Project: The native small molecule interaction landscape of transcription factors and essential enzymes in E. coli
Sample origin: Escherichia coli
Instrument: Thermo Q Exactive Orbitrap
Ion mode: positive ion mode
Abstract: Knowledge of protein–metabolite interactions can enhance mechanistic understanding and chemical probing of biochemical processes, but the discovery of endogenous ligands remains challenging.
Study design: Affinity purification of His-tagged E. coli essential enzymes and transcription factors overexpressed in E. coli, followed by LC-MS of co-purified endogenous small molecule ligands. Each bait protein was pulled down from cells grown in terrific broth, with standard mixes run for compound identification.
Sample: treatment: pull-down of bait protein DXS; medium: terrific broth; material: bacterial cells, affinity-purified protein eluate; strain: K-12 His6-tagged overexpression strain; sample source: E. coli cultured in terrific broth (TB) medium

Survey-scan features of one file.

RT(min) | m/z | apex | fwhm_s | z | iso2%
1.83 | 906.772 | 4.4e4 | 18 | - | -
1.83 | 327.855 | 3.9e4 | 9 | - | -
1.83 | 381.876 | 3.7e4 | 10 | - | -
1.85 | 326.858 | 6.9e4 | 50 | - | -
1.92 | 392.829 | 3.8e4 | 10 | - | -
1.92 | 173.078 | 2.9e4 | 8 | - | -
1.92 | 418.855 | 2.8e4 | 10 | - | -
1.94 | 202.216 | 5.3e4 | 49 | - | -
1.96 | 261.883 | 5.8e4 | 29 | - | -
1.96 | 884.792 | 3.9e4 | 11 | - | -
1.96 | 156.918 | 3.8e4 | 20 | - | -
2.00 | 502.811 | 4.1e4 | 10 | - | -
2.02 | 117.986 | 2.8e4 | 15 | - | -
2.04 | 260.885 | 5.7e4 | 56 | - | -
2.07 | 327.855 | 3.6e4 | 9 | - | -
2.09 | 493.407 | 5.8e4 | 121 | - | -
2.09 | 202.083 | 4.3e4 | 49 | - | -
2.13 | 396.847 | 7.6e4 | 41 | - | -
2.13 | 222.962 | 4.7e4 | 9 | - | -
2.13 | 160.901 | 4.6e4 | 29 | - | -
2.15 | 462.819 | 5.2e4 | 35 | - | -
2.15 | 334.873 | 4.9e4 | 19 | - | -
2.19 | 198.039 | 3.9e4 | 37 | - | -
2.24 | 241.231 | 5.2e4 | 13 | - | -
2.24 | 139.987 | 3.9e4 | 26 | - | -
2.24 | 329.246 | 3.7e4 | 13 | - | -
2.28 | 111.092 | 3.2e4 | 12 | - | -
2.32 | 247.071 | 3.8e4 | 14 | - | -
2.32 | 224.257 | 3.8e4 | 27 | - | -
2.34 | 196.070 | 5.9e4 | 38 | - | -
2.34 | 338.009 | 4.1e4 | 14 | - | -
2.37 | 201.069 | 4.9e4 | 87 | - | -
2.37 | 218.045 | 3.9e4 | 36 | - | -
2.39 | 180.901 | 4.5e4 | 59 | - | -
2.41 | 263.069 | 4.0e4 | 15 | - | -
2.43 | 233.043 | 3.7e4 | 28 | - | -
2.45 | 176.057 | 6.2e4 | 8 | - | -
2.45 | 105.131 | 4.3e4 | 15 | - | -
2.47 | 134.117 | 4.4e4 | 49 | - | -
2.47 | 570.846 | 3.8e4 | 13 | - | -
2.47 | 118.094 | 3.6e4 | 9 | - | -
2.47 | 116.107 | 3.1e4 | 6 | - | -
2.47 | 704.799 | 2.6e4 | 13 | - | -
2.49 | 242.028 | 7.5e4 | 53 | - | -
2.49 | 877.817 | 3.8e4 | 19 | - | -
2.51 | 120.123 | 5.0e4 | 33 | - | -
2.51 | 1391.371 | 4.2e4 | 13 | - | -
2.54 | 367.148 | 3.7e4 | 17 | - | -
2.54 | 368.006 | 3.6e4 | 12 | - | -
2.54 | 134.972 | 3.4e4 | 9 | - | -
2.56 | 302.228 | 4.7e4 | 30 | - | -
2.56 | 146.153 | 4.4e4 | 54 | - | -
2.56 | 261.883 | 4.1e4 | 15 | - | -
2.58 | 295.168 | 4.1e4 | 21 | - | -
2.58 | 317.218 | 3.5e4 | 10 | - | -
2.60 | 709.185 | 6.4e4 | 234 | - | -
2.62 | 200.980 | 6.4e4 | 38 | - | -
2.64 | 118.259 | 2.9e4 | 15 | - | -
2.66 | 531.148 | 3.5e4 | 17 | - | -
2.69 | 261.883 | 3.5e4 | 12 | - | -
2.71 | 162.906 | 3.9e4 | 10 | - | -
2.71 | 160.901 | 3.4e4 | 8 | - | -
2.71 | 202.975 | 3.4e4 | 21 | - | -
2.71 | 568.784 | 2.5e4 | 12 | - | -
2.73 | 117.959 | 5.0e4 | 94 | - | -
2.75 | 217.084 | 5.2e4 | 47 | - | -
2.75 | 202.216 | 5.1e4 | 118 | - | -
2.75 | 224.257 | 4.0e4 | 35 | - | -
2.77 | 329.246 | 4.8e4 | 18 | - | -
2.77 | 235.139 | 4.5e4 | 10 | - | -
2.79 | 195.066 | 4.0e4 | 31 | - | -
2.81 | 364.189 | 7.0e4 | 78 | - | -
2.81 | 132.138 | 5.6e4 | 82 | - | -
2.81 | 273.035 | 4.8e4 | 10 | - | -
2.84 | 298.017 | 7.2e4 | 77 | - | -
2.84 | 338.009 | 6.2e4 | 23 | - | -
2.84 | 414.032 | 3.9e4 | 19 | - | -
2.88 | 260.063 | 4.3e4 | 32 | - | -
2.88 | 232.044 | 3.4e4 | 8 | - | -
2.92 | 139.987 | 4.4e4 | 38 | - | -
2.92 | 134.117 | 4.1e4 | 10 | - | -
2.94 | 222.962 | 3.7e4 | 30 | - | -
2.99 | 220.894 | 4.1e4 | 13 | - | -
3.01 | 235.139 | 5.7e4 | 9 | - | -
3.03 | 258.023 | 5.3e4 | 19 | - | -
3.03 | 180.101 | 4.4e4 | 46 | - | -
3.05 | 541.978 | 3.0e4 | 6 | - | -
3.09 | 415.131 | 3.8e4 | 14 | - | -
3.11 | 365.147 | 3.4e4 | 10 | - | -
3.16 | 233.043 | 4.0e4 | 12 | - | -
3.16 | 309.168 | 4.0e4 | 20 | - | -
3.18 | 204.246 | 5.1e4 | 18 | - | -
3.18 | 224.881 | 4.2e4 | 8 | - | -
3.18 | 234.076 | 3.5e4 | 27 | - | -
3.20 | 1391.373 | 4.4e4 | 26 | - | -
3.20 | 159.149 | 3.7e4 | 29 | - | -
3.26 | 204.251 | 7.4e4 | 64 | - | -
3.26 | 120.123 | 6.1e4 | 44 | - | -
3.26 | 279.263 | 2.8e4 | 12 | - | -
3.33 | 338.009 | 5.3e4 | 45 | - | -
3.33 | 238.104 | 3.8e4 | 8 | - | -
3.37 | 302.034 | 4.9e4 | 17 | - | -
3.37 | 240.221 | 4.3e4 | 24 | - | -
3.41 | 137.115 | 6.7e4 | 81 | - | -
3.41 | 224.257 | 4.7e4 | 20 | - | -
3.48 | 372.285 | 7.0e4 | 26 | - | -
3.48 | 151.131 | 2.7e4 | 14 | - | -
3.50 | 196.070 | 5.8e4 | 24 | - | -
3.50 | 118.150 | 3.4e4 | 13 | - | -
3.52 | 200.219 | 5.0e4 | 41 | - | -
3.52 | 319.167 | 4.2e4 | 8 | - | -
3.52 | 260.063 | 4.0e4 | 13 | - | -
3.52 | 521.095 | 2.6e4 | 17 | - | -
3.54 | 381.190 | 5.5e4 | 9 | - | -
3.56 | 155.117 | 4.7e4 | 12 | - | -
3.56 | 226.904 | 4.6e4 | 32 | - | -
3.56 | 341.995 | 4.5e4 | 28 | - | -
3.56 | 105.131 | 3.8e4 | 12 | - | -
3.60 | 139.987 | 5.4e4 | 23 | - | -
3.63 | 220.246 | 6.1e4 | 83 | - | -
3.63 | 152.070 | 4.5e4 | 40 | - | -
3.65 | 1391.374 | 6.0e4 | 31 | - | -
3.65 | 324.169 | 4.1e4 | 15 | - | -
3.71 | 235.139 | 7.3e4 | 10 | - | -
3.71 | 184.888 | 6.7e4 | 19 | - | -
3.71 | 252.119 | 6.4e4 | 9 | - | -
3.71 | 380.873 | 3.7e4 | 15 | - | -
3.71 | 233.079 | 3.5e4 | 10 | - | -
3.75 | 224.257 | 4.1e4 | 10 | - | -
3.75 | 536.234 | 3.6e4 | 13 | - | -
3.77 | 329.245 | 5.4e4 | 23 | - | -
3.77 | 431.170 | 3.2e4 | 17 | - | -
3.80 | 414.032 | 3.3e4 | 10 | - | -
3.82 | 144.138 | 4.9e4 | 26 | - | -
3.84 | 302.034 | 5.3e4 | 28 | - | -
3.84 | 404.179 | 5.0e4 | 31 | - | -
3.86 | 302.004 | 3.4e4 | 9 | - | -
3.92 | 367.148 | 6.0e4 | 12 | - | -
3.92 | 375.267 | 5.4e4 | 12 | - | -
3.92 | 317.218 | 4.5e4 | 9 | - | -
3.92 | 381.190 | 4.3e4 | 28 | - | -
3.92 | 118.151 | 4.0e4 | 29 | - | -
3.95 | 255.219 | 4.2e4 | 23 | - | -
3.97 | 575.111 | 6.7e4 | 111 | - | -
3.97 | 121.130 | 2.7e4 | 6 | - | -
3.99 | 186.911 | 3.8e4 | 18 | - | -
4.05 | 118.225 | 2.6e4 | 10 | - | -
4.07 | 184.888 | 5.0e4 | 15 | - | -
4.07 | 158.985 | 4.8e4 | 12 | - | -
4.07 | 340.881 | 4.4e4 | 17 | - | -
4.07 | 436.014 | 4.1e4 | 15 | - | -
4.09 | 224.257 | 3.6e4 | 17 | - | -
4.14 | 222.149 | 4.6e4 | 9 | - | -
4.14 | 364.148 | 4.6e4 | 5 | - | -
4.14 | 116.962 | 4.3e4 | 12 | - | -
4.14 | 118.093 | 3.7e4 | 8 | - | -
4.16 | 118.259 | 4.1e4 | 27 | - | -
4.16 | 525.082 | 3.3e4 | 13 | - | -
4.20 | 493.407 | 4.4e4 | 12 | - | -
4.22 | 324.169 | 5.3e4 | 32 | - | -
4.24 | 877.818 | 4.7e4 | 58 | - | -
4.26 | 279.264 | 5.4e4 | 32 | - | -
4.26 | 341.995 | 5.1e4 | 14 | - | -
4.26 | 132.138 | 4.2e4 | 18 | - | -
4.29 | 295.236 | 3.6e4 | 10 | - | -
4.37 | 121.130 | 3.8e4 | 14 | - | -
4.44 | 431.170 | 3.8e4 | 11 | - | -
4.46 | 224.257 | 4.0e4 | 17 | - | -
4.46 | 118.259 | 3.8e4 | 9 | - | -
4.48 | 520.291 | 5.0e4 | 9 | - | -
4.50 | 137.115 | 5.1e4 | 17 | - | -
4.54 | 220.245 | 6.3e4 | 33 | - | -
4.54 | 302.218 | 4.9e4 | 9 | - | -
4.54 | 196.070 | 3.3e4 | 19 | - | -
4.56 | 181.100 | 4.5e4 | 20 | - | -
4.58 | 404.179 | 6.7e4 | 37 | - | -
4.58 | 304.096 | 4.1e4 | 18 | - | -
4.58 | 159.149 | 3.8e4 | 13 | - | -
4.61 | 341.995 | 4.5e4 | 38 | - | -
4.61 | 436.014 | 4.0e4 | 13 | - | -
4.63 | 377.178 | 6.2e4 | 22 | - | -
4.65 | 520.291 | 5.3e4 | 13 | - | -
4.69 | 242.283 | 3.0e4 | 13 | - | -
4.71 | 255.219 | 4.5e4 | 19 | - | -
4.73 | 240.221 | 5.3e4 | 84 | - | -
4.73 | 126.127 | 5.0e4 | 22 | - | -
4.73 | 121.130 | 4.8e4 | 41 | - | -
4.75 | 118.020 | 4.0e4 | 11 | - | -
4.80 | 362.194 | 4.3e4 | 11 | - | -
4.80 | 202.216 | 3.7e4 | 29 | - | -
4.82 | 115.964 | 4.8e4 | 8 | - | -
4.84 | 279.264 | 5.9e4 | 22 | - | -
4.84 | 137.115 | 4.8e4 | 13 | - | -
4.86 | 186.221 | 6.8e4 | 59 | - | -
4.88 | 459.111 | 5.4e4 | 28 | - | -
4.88 | 309.168 | 4.5e4 | 11 | - | -
4.95 | 117.986 | 4.3e4 | 50 | - | -
5.01 | 118.225 | 3.7e4 | 10 | - | -
5.03 | 404.179 | 4.1e4 | 14 | - | -
5.03 | 242.284 | 4.0e4 | 18 | - | -
